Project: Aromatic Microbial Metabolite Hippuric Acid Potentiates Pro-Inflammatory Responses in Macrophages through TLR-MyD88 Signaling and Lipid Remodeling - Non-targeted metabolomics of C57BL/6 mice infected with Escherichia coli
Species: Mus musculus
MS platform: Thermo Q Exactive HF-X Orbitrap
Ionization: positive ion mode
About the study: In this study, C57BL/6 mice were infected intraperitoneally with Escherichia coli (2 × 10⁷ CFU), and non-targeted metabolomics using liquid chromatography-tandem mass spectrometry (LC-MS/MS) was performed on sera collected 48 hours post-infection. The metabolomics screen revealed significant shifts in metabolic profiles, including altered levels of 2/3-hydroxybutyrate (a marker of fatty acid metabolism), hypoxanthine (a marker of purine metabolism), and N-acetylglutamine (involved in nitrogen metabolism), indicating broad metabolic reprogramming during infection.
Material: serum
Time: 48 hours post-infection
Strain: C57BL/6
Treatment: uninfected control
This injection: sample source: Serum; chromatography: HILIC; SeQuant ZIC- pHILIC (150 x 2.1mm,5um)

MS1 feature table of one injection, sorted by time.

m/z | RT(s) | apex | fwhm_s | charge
122.0814 | 238 | 2.4e6 | 90 | -
149.0812 | 238 | 8.1e5 | 16 | -
215.1395 | 238 | 6.4e5 | 12 | -
212.1016 | 238 | 4.8e5 | 43 | -
213.0988 | 239 | 4.3e6 | 105 | -
190.1078 | 239 | 2.8e6 | 58 | -
115.0698 | 239 | 1.4e6 | 4 | -
250.0714 | 239 | 4.5e5 | 20 | -
152.1285 | 240 | 3.4e6 | 53 | -
269.1078 | 240 | 9.7e5 | 19 | -
258.1089 | 240 | 8.4e5 | 20 | -
111.1171 | 240 | 6.7e5 | 107 | -
107.0705 | 240 | 6.6e5 | 153 | -
201.0527 | 240 | 3.8e5 | 19 | -
73.0650 | 241 | 1.4e6 | 46 | -
160.1336 | 241 | 8.7e5 | 49 | -
136.0622 | 242 | 1.8e6 | 18 | -
214.0913 | 243 | 2.6e6 | 101 | -
112.0509 | 243 | 1.8e6 | 18 | -
150.0270 | 243 | 8.3e5 | 111 | -
115.0751 | 243 | 3.6e5 | 13 | -
141.1138 | 244 | 4.9e6 | 80 | -
91.0545 | 244 | 1.8e6 | 43 | -
105.0742 | 244 | 8.1e5 | 92 | -
213.0951 | 246 | 3.6e5 | 77 | -
217.1075 | 247 | 3.0e6 | 171 | -
186.0766 | 247 | 1.6e6 | 16 | 1
114.0764 | 248 | 5.2e5 | 4 | -
271.0750 | 248 | 4.1e5 | 67 | -
130.0865 | 249 | 8.8e5 | 13 | -
112.0872 | 249 | 5.0e5 | 120 | -
83.0606 | 250 | 1.2e6 | 166 | -
258.1703 | 250 | 1.0e6 | 17 | -
147.0556 | 250 | 3.7e5 | 146 | -
161.0964 | 250 | 3.6e5 | 58 | -
257.1499 | 251 | 3.2e5 | 105 | -
195.1231 | 252 | 6.4e6 | 22 | -
210.1340 | 252 | 5.2e5 | 27 | -
115.0634 | 255 | 3.4e6 | 20 | -
141.0661 | 255 | 3.4e6 | 10 | -
